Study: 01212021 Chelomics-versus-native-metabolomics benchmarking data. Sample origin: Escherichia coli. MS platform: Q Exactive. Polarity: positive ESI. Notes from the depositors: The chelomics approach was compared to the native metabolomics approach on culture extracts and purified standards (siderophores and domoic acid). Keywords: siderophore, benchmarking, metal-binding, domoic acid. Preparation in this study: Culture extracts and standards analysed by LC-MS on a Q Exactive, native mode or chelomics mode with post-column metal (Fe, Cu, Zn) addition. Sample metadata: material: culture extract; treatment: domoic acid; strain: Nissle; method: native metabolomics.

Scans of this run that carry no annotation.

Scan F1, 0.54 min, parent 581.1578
142.0684 (9), 167.1180 (7), 207.0622 (11), 213.1059 (6), 215.1209 (8), 245.0777 (100), 247.0934 (6), 285.1088 (7), 289.0678 (4), 291.0840 (9), 293.0977 (8), 308.7195 (4), 308.7495 (4), 323.0546 (6), 325.0703 (6), 394.0915 (9), 396.1061 (8), 464.1333 (20), 503.1817 (14), 537.1677 (5), 563.1481 (8), 581.1588 (48)

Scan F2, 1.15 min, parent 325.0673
98.9758 (1), 118.0321 (1), 169.0758 (1), 173.0714 (1), 183.0914 (2), 199.0874 (1), 200.0944 (1), 201.1015 (1), 215.0817 (1), 229.0971 (1), 231.1122 (1), 232.9638 (1), 242.9476 (5), 260.9595 (6), 261.0699 (1), 278.9703 (1), 293.0429 (1), 293.0954 (12), 307.1114 (1), 308.8456 (1), 308.8763 (1), 325.0673 (100)

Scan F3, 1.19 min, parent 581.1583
125.1318 (2), 215.1216 (15), 245.0771 (9), 247.0933 (5), 257.0951 (2), 265.0119 (2), 291.0831 (100), 308.8564 (4), 308.8862 (5), 323.0550 (64), 578.3544 (2), 581.1599 (41)

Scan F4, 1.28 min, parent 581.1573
99.0281 (2), 215.1216 (15), 245.0774 (12), 247.0929 (5), 253.9689 (2), 257.0967 (3), 291.0829 (100), 292.1818 (3), 293.0985 (5), 308.8930 (4), 308.9217 (5), 308.9509 (4), 317.6700 (2), 323.0548 (71), 514.0857 (3), 581.1597 (30)

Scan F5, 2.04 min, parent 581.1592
124.9388 (2), 215.1211 (17), 245.0771 (10), 247.0932 (6), 289.0683 (2), 291.0830 (100), 293.0999 (7), 308.8085 (4), 308.8722 (8), 308.9124 (8), 308.9417 (3), 323.0553 (62), 396.1659 (2), 409.6766 (2), 491.9171 (2), 581.1581 (41)

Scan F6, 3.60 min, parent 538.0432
304.9884 (32), 322.9814 (31), 350.9767 (100)

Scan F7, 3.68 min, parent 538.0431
304.9888 (27), 322.9814 (24), 350.9765 (100)

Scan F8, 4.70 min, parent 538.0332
142.0684 (66), 187.0665 (20), 188.0738 (29), 279.9291 (29), 289.9925 (34), 290.9996 (34), 296.9576 (23), 297.9402 (100), 304.9779 (43), 305.9866 (79), 308.0013 (28), 321.9707 (21), 322.9715 (64), 350.9665 (52), 351.9740 (47), 352.9831 (32), 359.9996 (28), 423.0249 (27), 466.9967 (73), 494.0454 (32), 494.9906 (24), 538.0336 (57)

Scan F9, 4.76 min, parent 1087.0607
182.0434 (3), 230.2707 (3), 266.0117 (5), 268.0088 (4), 293.9877 (52), 295.9857 (30), 309.1427 (3), 309.1725 (6), 309.2007 (6), 309.2300 (4), 311.9983 (4), 327.9756 (4), 355.9709 (100), 356.9760 (12), 357.9691 (80), 358.9728 (6), 467.7749 (4), 543.0377 (12), 545.0361 (8), 575.9112 (4), 607.9663 (4), 837.5222 (4)

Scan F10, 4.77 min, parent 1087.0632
113.0762 (3), 266.0105 (12), 287.1072 (3), 293.9882 (57), 294.9895 (4), 295.9865 (38), 309.1566 (4), 309.1852 (7), 309.2137 (4), 309.9835 (3), 310.9891 (5), 312.9895 (4), 327.9756 (4), 329.9741 (5), 355.9706 (100), 356.9752 (14), 357.9688 (83), 358.9777 (6), 420.9004 (6), 543.0382 (6), 545.0336 (13), 859.5009 (4)

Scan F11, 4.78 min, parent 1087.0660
124.8821 (3), 153.0041 (3), 266.0107 (7), 268.0085 (4), 293.9882 (48), 294.9920 (5), 295.9861 (30), 309.1769 (5), 309.2050 (5), 309.2336 (5), 310.9918 (4), 327.9750 (5), 355.9708 (100), 356.9732 (8), 357.9688 (79), 358.9770 (5), 412.1975 (3), 420.8950 (5), 543.0347 (6), 545.0356 (9), 753.6705 (3)

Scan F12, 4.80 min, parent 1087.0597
205.0387 (3), 266.0107 (8), 268.0088 (6), 293.9881 (46), 295.9865 (34), 309.1859 (7), 309.2141 (6), 355.9705 (100), 356.9749 (11), 357.9688 (73), 397.2270 (5), 507.9718 (4), 543.0380 (11), 545.0386 (12)

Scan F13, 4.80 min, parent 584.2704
120.0810 (100), 166.0863 (4), 173.0559 (4), 219.1499 (3), 265.1545 (10), 275.1023 (6), 292.1292 (3), 320.1239 (35), 419.1927 (4)

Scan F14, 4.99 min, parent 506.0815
265.9883 (22), 283.9987 (15), 291.0381 (11), 303.0378 (3), 309.1537 (3), 309.1922 (4), 319.0148 (100), 337.0258 (23), 435.0440 (9), 460.0935 (4), 506.0816 (68)

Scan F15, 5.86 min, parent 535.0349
142.0682 (7), 144.0838 (5), 183.9511 (8), 188.0740 (100), 259.9707 (6), 276.9297 (4), 278.9877 (3), 293.9577 (17), 297.7782 (3), 301.9802 (31), 302.9885 (97), 309.1808 (7), 309.2267 (8), 309.2588 (7), 319.2188 (3), 347.9683 (18), 348.9756 (50), 535.0358 (58)

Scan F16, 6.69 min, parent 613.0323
203.0271 (8), 219.9885 (29), 229.0426 (2), 261.0150 (17), 307.0205 (100)

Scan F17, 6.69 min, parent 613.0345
203.0277 (6), 219.9883 (25), 261.0147 (14), 307.0203 (100)

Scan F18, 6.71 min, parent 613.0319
203.0274 (6), 219.9884 (24), 229.0439 (3), 261.0155 (13), 307.0203 (100)

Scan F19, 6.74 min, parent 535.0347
142.0684 (10), 144.0845 (10), 183.9513 (10), 188.0740 (89), 259.9710 (6), 260.9775 (5), 276.9311 (4), 278.9877 (3), 293.9580 (23), 301.9808 (34), 302.9885 (100), 309.2424 (4), 309.2775 (3), 309.3070 (4), 309.3350 (4), 313.9810 (3), 347.9689 (13), 348.9759 (47), 535.0356 (48)

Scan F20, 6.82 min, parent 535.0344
142.0685 (9), 144.0842 (10), 183.9512 (7), 188.0740 (91), 201.9626 (3), 259.9695 (4), 260.9782 (4), 276.9312 (3), 277.9808 (2), 278.9888 (3), 293.9577 (20), 294.9414 (3), 301.9804 (35), 302.9884 (100), 319.9908 (3), 347.9684 (17), 348.9760 (54), 464.0015 (2), 535.0353 (60)

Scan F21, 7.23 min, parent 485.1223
114.0373 (2), 142.0322 (8), 143.0354 (2), 144.0278 (4), 173.0711 (4), 174.0743 (2), 178.0157 (3), 190.0321 (28), 191.0354 (25), 192.0270 (14), 193.0308 (10), 226.0146 (2), 295.0568 (31), 296.0598 (60), 297.0529 (68), 298.0558 (100), 485.1244 (6)

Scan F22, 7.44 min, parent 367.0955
142.0320 (1), 182.0633 (2), 184.0584 (1), 190.0320 (4), 191.0350 (1), 192.0269 (3), 200.0739 (14), 201.0773 (3), 202.0684 (11), 212.0739 (24), 213.0771 (5), 214.0684 (19), 247.0645 (1), 248.0569 (7), 367.0960 (100)

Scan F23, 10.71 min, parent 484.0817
96.0809 (5), 126.0373 (3), 160.0245 (3), 173.0715 (3), 178.0327 (3), 190.0320 (100), 191.0405 (3), 222.0040 (5), 224.0198 (11), 233.0743 (8), 248.0075 (5), 279.0617 (36), 280.0463 (4), 289.9762 (3), 306.0488 (5), 309.0413 (4), 309.0778 (3), 367.0568 (18), 379.0564 (12), 394.0677 (5), 395.0515 (3), 484.0818 (63)

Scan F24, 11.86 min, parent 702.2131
91.0578 (39), 114.0738 (3), 149.0448 (14), 167.0554 (14), 223.0635 (47), 225.0427 (27), 227.0215 (4), 268.9785 (9), 281.0509 (15), 283.0310 (4), 285.0094 (56), 297.0819 (9), 299.0614 (56), 308.9503 (4), 324.9861 (5), 341.0169 (9), 355.0697 (100), 359.0282 (58), 371.1011 (32), 373.0803 (7), 429.0883 (36), 445.1201 (9)

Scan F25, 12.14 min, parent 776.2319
91.0578 (41), 114.0742 (7), 149.0448 (23), 167.0552 (20), 223.0633 (30), 225.0428 (22), 227.0232 (6), 239.0964 (7), 268.9789 (8), 281.0509 (22), 285.0094 (66), 297.0839 (7), 299.0614 (73), 308.8827 (6), 341.0167 (10), 342.9977 (5), 355.0698 (100), 359.0281 (46), 371.1006 (31), 373.0825 (7), 429.0898 (26), 445.1215 (7)

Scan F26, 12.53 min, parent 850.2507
91.0579 (37), 114.0734 (4), 149.0448 (14), 167.0556 (11), 223.0637 (21), 225.0430 (19), 239.0955 (5), 268.9786 (7), 281.0508 (11), 285.0097 (49), 297.0824 (8), 299.0617 (53), 303.0200 (4), 308.8276 (11), 308.8666 (6), 341.0178 (8), 355.0698 (100), 359.0288 (48), 371.1013 (22), 373.0817 (5), 429.0895 (19), 445.1205 (5)

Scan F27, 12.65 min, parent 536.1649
91.0578 (6), 149.0449 (28), 167.0553 (21), 221.0839 (6), 223.0632 (5), 225.0429 (5), 239.0947 (7), 281.0510 (27), 283.0300 (7), 299.0616 (100), 308.8337 (2), 344.9764 (17), 359.0284 (9), 415.0367 (13), 503.1068 (5)

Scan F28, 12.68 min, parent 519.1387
91.0578 (13), 113.8582 (2), 149.0447 (31), 167.0556 (28), 221.0839 (7), 223.0645 (4), 225.0428 (6), 239.0944 (5), 266.9995 (3), 281.0512 (26), 283.0310 (11), 299.0616 (100), 308.9163 (3), 308.9454 (5), 308.9741 (4), 344.9768 (19), 359.0281 (8), 415.0367 (10), 513.8466 (3)

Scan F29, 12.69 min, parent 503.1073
83.9849 (3), 91.0580 (11), 118.8860 (3), 149.0451 (38), 167.0555 (30), 197.0640 (3), 204.2145 (3), 221.0849 (9), 239.0961 (12), 281.0517 (22), 283.0306 (8), 292.1474 (3), 299.0618 (100), 304.8046 (3), 308.9227 (5), 308.9544 (7), 308.9830 (5), 332.1665 (3), 344.9766 (20), 359.0279 (10), 415.0377 (17), 438.8269 (4)

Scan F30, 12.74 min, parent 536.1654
91.0578 (8), 149.0448 (25), 167.0554 (21), 221.0843 (5), 223.0634 (5), 225.0429 (5), 239.0946 (7), 281.0509 (28), 283.0304 (6), 299.0616 (100), 344.9763 (16), 359.0283 (9), 415.0366 (15), 503.1085 (7)
